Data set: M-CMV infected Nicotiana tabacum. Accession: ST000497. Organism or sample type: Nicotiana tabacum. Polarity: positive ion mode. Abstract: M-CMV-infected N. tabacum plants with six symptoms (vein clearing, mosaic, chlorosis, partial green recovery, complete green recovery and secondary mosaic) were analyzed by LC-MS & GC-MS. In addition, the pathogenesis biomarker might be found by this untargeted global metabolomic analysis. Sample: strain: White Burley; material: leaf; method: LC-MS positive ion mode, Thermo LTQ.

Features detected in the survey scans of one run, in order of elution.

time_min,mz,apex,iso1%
2.27,482.5,1.5e4,-
2.28,227.2,6.7e4,17
2.28,483.0,4.4e4,29
2.28,294.1,3.0e4,-
2.28,335.1,2.7e4,-
2.28,289.1,1.9e4,-
2.28,160.1,1.9e4,-
2.28,380.1,1.6e4,-
2.28,510.3,1.6e4,49
2.28,412.5,1.6e4,-
2.28,385.3,1.5e4,-
2.28,509.0,1.4e4,-
2.28,375.1,1.4e4,-
2.28,334.2,1.3e4,-
2.28,350.1,1.3e4,-
2.28,432.1,1.2e4,-
2.29,336.0,1.5e4,28
2.29,479.9,1.2e4,-
2.29,338.1,2.2e4,-
2.29,284.1,1.7e4,-
2.29,381.8,1.5e4,-
2.29,529.3,1.4e4,-
2.29,276.2,1.3e4,-
2.29,193.1,1.2e4,-
2.31,192.1,2.5e4,-
2.31,356.0,2.3e4,19
2.31,303.5,2.5e4,-
2.31,252.9,1.9e4,-
2.32,264.0,1.6e4,-
2.32,89.1,1.3e4,-
2.33,351.2,4.0e4,-
2.33,208.1,2.2e4,-
2.33,322.2,1.5e4,-
2.34,295.1,6.9e4,-
2.34,442.0,4.6e4,18
2.34,295.9,3.7e4,-
2.34,188.1,3.4e4,-
2.34,244.7,2.3e4,-
2.34,312.1,2.7e4,31
2.34,286.2,1.8e4,-
2.34,177.1,1.4e4,-
2.35,301.2,3.9e4,-
2.35,599.6,2.8e4,36
2.35,213.0,2.2e4,-
2.35,408.1,1.5e4,-
2.36,342.2,2.8e4,25
2.36,246.0,1.8e4,-
2.36,242.2,1.3e4,-
2.36,310.2,1.8e4,-
2.36,407.5,1.5e4,-
2.36,446.3,1.3e4,-
2.37,323.0,3.3e4,-
2.37,518.8,1.5e4,-
2.38,323.3,2.4e4,-
2.38,245.4,1.4e4,-
2.39,231.2,6.6e4,-
2.39,117.0,2.2e4,-
2.39,223.1,2.3e4,-
2.39,224.1,1.7e4,-
2.40,92.1,2.9e4,-
2.41,230.1,1.2e4,-
2.41,334.7,1.5e4,-
2.42,340.2,2.9e4,21
2.43,442.1,4.9e4,11
2.44,504.0,2.4e4,-
2.44,286.4,1.6e4,-
2.45,195.1,5.5e4,-
2.45,176.1,1.8e4,-
2.45,446.2,1.2e4,-
2.45,172.1,2.5e4,-
2.45,379.3,1.6e4,-
2.46,112.0,2.1e4,-
2.47,189.1,2.3e4,-
2.47,309.1,1.6e4,-
2.47,355.2,3.6e4,-
2.47,292.4,2.5e4,-
2.47,583.7,2.3e4,34
2.47,294.4,1.9e4,-
2.47,377.2,1.7e4,35
2.47,356.2,1.6e4,-
2.48,295.1,6.3e4,-
2.48,389.6,3.2e4,-
2.48,371.0,1.5e4,-
2.48,308.2,1.4e4,-
2.49,359.3,2.1e4,32
2.49,519.1,1.5e4,-
2.50,416.4,2.0e4,-
2.50,330.3,1.9e4,-
2.50,581.8,1.3e4,-
2.50,466.4,1.4e4,35
2.51,194.2,5.1e4,-
2.51,496.4,4.6e4,43
2.51,346.1,1.6e4,-
2.52,145.1,2.8e4,-
2.52,482.5,1.2e4,-
2.53,275.9,6.0e4,16
2.53,484.5,2.1e4,30
2.53,249.0,2.0e4,-
2.53,392.0,5.7e4,29
2.53,145.9,4.5e4,-
2.53,390.7,2.7e4,-
2.53,370.1,2.6e4,-
2.53,285.2,1.3e4,-
2.53,597.8,1.3e4,-
2.54,413.2,3.4e4,39
2.54,94.1,2.9e4,-
2.54,281.2,2.0e4,-
2.54,371.3,2.0e4,-
2.54,356.2,1.8e4,-
2.54,372.1,1.7e4,-
2.55,158.1,1.7e4,-
2.56,323.1,4.7e4,-
2.56,105.1,3.3e4,-
2.56,218.1,2.6e4,-
2.56,107.0,1.2e4,-
2.56,389.5,2.2e4,-
2.56,395.2,1.7e4,-
2.56,667.9,1.3e4,-
2.57,85.0,3.4e4,-
2.57,433.4,2.4e4,-
2.58,230.1,1.6e4,-
2.58,125.0,1.5e4,-
2.58,80.2,1.3e4,-
2.58,119.0,2.7e4,-
2.58,288.2,2.0e4,-
2.58,137.1,1.4e4,-
2.58,500.5,1.3e4,-
2.58,156.1,1.3e4,-
2.59,540.4,1.4e4,-
2.60,369.5,1.4e4,-
2.61,252.1,3.3e4,-
2.61,370.1,2.8e4,-
2.61,355.2,2.5e4,-
2.62,219.1,5.1e4,-
2.62,179.2,4.4e4,-
2.62,215.0,2.6e4,-
2.62,143.1,2.5e4,-
2.62,220.1,2.1e4,-
2.62,225.2,3.1e4,-
2.62,229.1,1.7e4,-
2.62,249.2,1.6e4,-
2.62,328.4,1.5e4,-
2.62,250.1,1.3e4,-
2.62,604.6,1.3e4,-
2.62,393.1,1.2e4,-
2.62,461.5,1.2e4,-
2.63,450.2,3.7e4,22
2.63,221.2,3.3e4,-
2.63,222.2,1.8e4,-
2.63,261.2,1.7e4,-
2.63,577.8,1.6e4,-
2.63,500.9,1.6e4,-
2.63,289.2,1.4e4,-
2.63,456.3,1.4e4,-
2.63,140.1,1.3e4,-
2.63,331.3,1.2e4,-
2.64,284.0,6.2e4,32
2.64,211.2,5.4e4,-
2.64,300.0,5.0e4,-
2.64,365.4,3.1e4,-
2.64,306.3,2.9e4,26
2.64,556.9,2.3e4,-
2.64,469.0,1.9e4,-
2.64,476.1,1.4e4,-
2.64,269.0,1.2e4,-
2.64,337.4,1.2e4,-
2.64,558.0,5.5e4,49
2.64,335.4,3.5e4,-
2.64,427.1,3.1e4,40
2.64,436.1,3.1e4,-
2.64,426.2,2.7e4,-
2.64,440.3,2.7e4,45
2.64,437.2,2.6e4,-
2.64,433.3,2.1e4,-
2.64,242.2,2.0e4,-
2.64,437.9,1.5e4,-
2.64,556.1,1.3e4,-
2.65,574.1,6.8e4,-
2.65,434.1,6.8e4,30
2.65,354.0,6.2e4,-
2.65,190.1,6.0e4,-
2.65,575.0,5.4e4,-
2.65,373.7,4.9e4,-
2.65,577.2,2.7e4,-
2.65,573.1,2.4e4,-
2.65,576.3,2.4e4,-
2.65,589.6,2.4e4,-
2.65,298.2,1.9e4,-
2.65,443.2,1.8e4,-
2.65,344.3,1.8e4,-
2.65,364.2,1.7e4,-
2.65,425.1,1.5e4,-
2.65,519.4,1.3e4,-
2.65,448.2,1.2e4,-
2.65,241.6,1.2e4,-
2.66,439.2,5.0e4,-
2.66,216.2,4.0e4,-
2.66,382.4,2.0e4,-
2.66,594.2,1.8e4,-
2.66,598.1,1.7e4,-
2.66,565.1,1.7e4,-
2.66,407.1,1.6e4,-
2.66,612.4,1.5e4,-
2.66,82.3,1.4e4,-
2.66,319.1,1.3e4,-
2.66,297.3,1.2e4,-
2.66,258.0,4.5e4,-
2.66,217.0,4.4e4,-
2.66,628.4,4.1e4,34
2.66,389.3,3.8e4,-
2.66,316.1,3.3e4,-
2.66,381.3,3.0e4,-
2.66,413.3,2.4e4,35
2.66,383.6,1.8e4,-
2.66,596.3,1.7e4,-
2.66,110.0,1.7e4,-
2.66,259.2,1.6e4,-
2.66,613.5,1.4e4,-
2.66,598.6,1.3e4,-
2.67,384.2,6.9e4,-
2.67,622.1,4.8e4,-
2.67,609.2,4.6e4,-
2.67,610.1,3.9e4,45
2.67,590.6,2.8e4,-
2.67,593.5,2.1e4,-
2.67,275.2,1.6e4,-
2.67,614.1,1.4e4,-
2.67,775.6,1.4e4,-
2.67,683.5,1.3e4,-
2.68,206.1,3.6e4,-
2.68,268.0,2.8e4,-
2.68,366.3,2.5e4,-
2.68,230.1,1.8e4,-
2.68,492.9,1.4e4,-
2.68,458.2,1.4e4,-
2.68,572.0,1.4e4,-
2.68,412.2,1.3e4,-
2.68,409.9,1.2e4,-
2.68,302.1,2.4e4,-
2.68,183.1,2.3e4,-
2.68,479.1,1.3e4,-
2.69,567.5,1.5e4,58
2.70,536.2,1.4e4,-
2.70,333.2,4.4e4,-
2.70,702.2,2.2e4,-
2.70,148.0,2.0e4,-
2.70,158.1,1.5e4,-
2.70,100.0,1.3e4,-
2.71,334.1,4.2e4,-
2.71,499.1,2.5e4,-
2.71,336.2,1.5e4,-
2.71,218.1,1.3e4,-
2.72,357.5,5.6e4,-
2.72,295.2,4.1e4,-
2.72,125.0,1.4e4,-
2.72,516.6,1.3e4,-
2.73,150.1,5.8e4,-
2.73,85.1,3.4e4,-
2.73,119.0,2.9e4,-
2.73,460.3,1.6e4,-
2.73,120.0,1.4e4,-
2.73,161.1,3.3e4,-
2.73,162.1,2.4e4,-
2.73,414.3,2.1e4,-
2.73,235.0,1.6e4,-
2.73,246.0,1.5e4,-
2.73,173.1,1.5e4,-
2.73,404.4,1.2e4,-
2.74,440.3,2.5e4,-
2.74,403.3,1.8e4,-
2.74,725.3,1.4e4,-
2.74,155.1,1.4e4,-
2.74,137.1,1.4e4,-
2.74,358.4,1.2e4,-
2.75,190.1,2.5e4,-
2.75,468.2,1.3e4,-
2.75,436.2,1.3e4,-
2.75,211.0,1.2e4,-
2.76,194.1,2.4e4,-
2.76,439.7,1.8e4,-
2.76,189.1,1.6e4,-
2.76,326.2,1.4e4,-
2.76,107.0,1.4e4,-
2.76,377.3,3.1e4,-
2.76,363.3,2.5e4,-
2.76,244.1,2.2e4,-
2.76,378.4,1.9e4,-
2.76,504.9,1.4e4,-
2.76,108.0,1.4e4,-
2.76,349.4,1.2e4,-
2.77,480.0,5.3e4,-
2.77,233.3,3.4e4,-
2.77,260.1,2.7e4,-
2.77,234.0,2.7e4,-
2.77,350.4,2.4e4,-
2.77,441.2,2.1e4,-
2.77,420.9,2.1e4,-
2.77,284.9,1.9e4,-
2.77,486.1,1.9e4,-
2.77,618.2,1.7e4,-
2.77,561.4,1.6e4,-
2.77,345.1,1.6e4,-
2.77,594.1,1.6e4,-
2.77,488.0,1.6e4,-
2.77,387.2,1.5e4,-
2.77,315.1,1.4e4,-
2.77,495.2,1.4e4,-
2.77,423.1,1.4e4,-
2.77,382.1,1.3e4,-
2.77,323.2,1.3e4,-
2.77,327.3,1.3e4,-
2.77,592.4,1.3e4,-
2.77,82.9,6.8e4,-
2.77,849.7,4.9e4,-
2.77,386.1,2.1e4,-
2.77,368.1,2.1e4,-
2.77,855.1,1.9e4,-
2.77,855.9,1.8e4,-
2.77,589.9,1.7e4,-
2.77,415.3,1.6e4,-
2.77,154.0,1.5e4,-
2.77,738.1,1.4e4,-
2.77,635.7,1.4e4,-
2.77,619.6,1.4e4,-
2.78,484.1,2.8e4,-
2.78,590.2,2.4e4,-
2.78,497.9,2.0e4,-
2.78,482.2,1.9e4,-
2.78,657.9,1.5e4,-
2.78,616.7,1.5e4,-
2.78,469.4,1.5e4,-
2.78,359.1,1.4e4,-
2.78,557.4,1.4e4,-
2.78,481.6,1.4e4,-
2.78,673.2,1.3e4,-
2.78,367.2,1.2e4,-
2.79,224.1,6.6e4,-
2.79,283.0,4.5e4,-
2.79,82.3,4.1e4,-
2.79,351.0,3.4e4,-
2.79,419.3,2.9e4,-
2.79,656.2,2.6e4,-
2.79,500.3,2.5e4,-
2.79,340.3,2.5e4,-
2.79,596.5,2.4e4,-
2.79,651.9,2.3e4,-
2.79,501.3,2.3e4,-
2.79,477.2,2.3e4,-
2.79,352.3,1.8e4,-
2.79,502.9,1.6e4,-
2.79,466.2,1.6e4,-
2.79,608.0,1.6e4,-
2.79,487.0,1.5e4,-
2.79,701.0,1.2e4,-
2.79,464.1,3.6e4,20
2.79,320.9,2.2e4,-
2.79,476.5,1.5e4,-
2.79,316.2,1.5e4,-
2.79,640.6,1.4e4,-
2.79,334.0,1.3e4,-
2.80,379.3,2.6e4,-
2.80,615.1,1.3e4,45
2.81,374.2,4.7e4,-
2.81,291.0,2.4e4,-
2.81,570.0,2.4e4,58
2.81,429.3,2.3e4,-
2.81,358.3,1.8e4,-
2.81,236.1,1.7e4,-
2.81,353.2,1.7e4,-
2.82,424.2,3.1e4,-
2.82,309.3,2.4e4,-
2.82,162.1,2.1e4,-
2.82,390.5,1.3e4,-
2.83,411.4,5.3e4,24
2.83,375.3,2.4e4,-
2.83,175.1,2.3e4,-
2.83,497.4,1.4e4,-
2.83,311.6,1.2e4,-
2.84,266.1,3.4e4,-
2.84,174.1,3.3e4,-
2.84,317.3,2.6e4,-
2.84,347.5,2.6e4,-
2.84,496.4,2.1e4,-
2.84,176.1,1.9e4,-
2.84,427.5,1.6e4,-
2.84,314.2,1.3e4,-
2.84,257.1,2.6e4,-
2.84,86.2,2.0e4,-
2.84,271.2,1.6e4,-
2.84,258.2,1.3e4,-
2.85,252.1,6.6e4,18
2.86,340.3,4.9e4,38
2.86,339.2,3.4e4,-
2.86,425.3,2.5e4,-
2.87,188.1,3.8e4,-
2.87,362.1,2.2e4,-
2.87,245.2,1.8e4,-
2.87,361.3,1.5e4,-
2.87,367.3,1.3e4,-
2.88,356.1,4.0e4,-
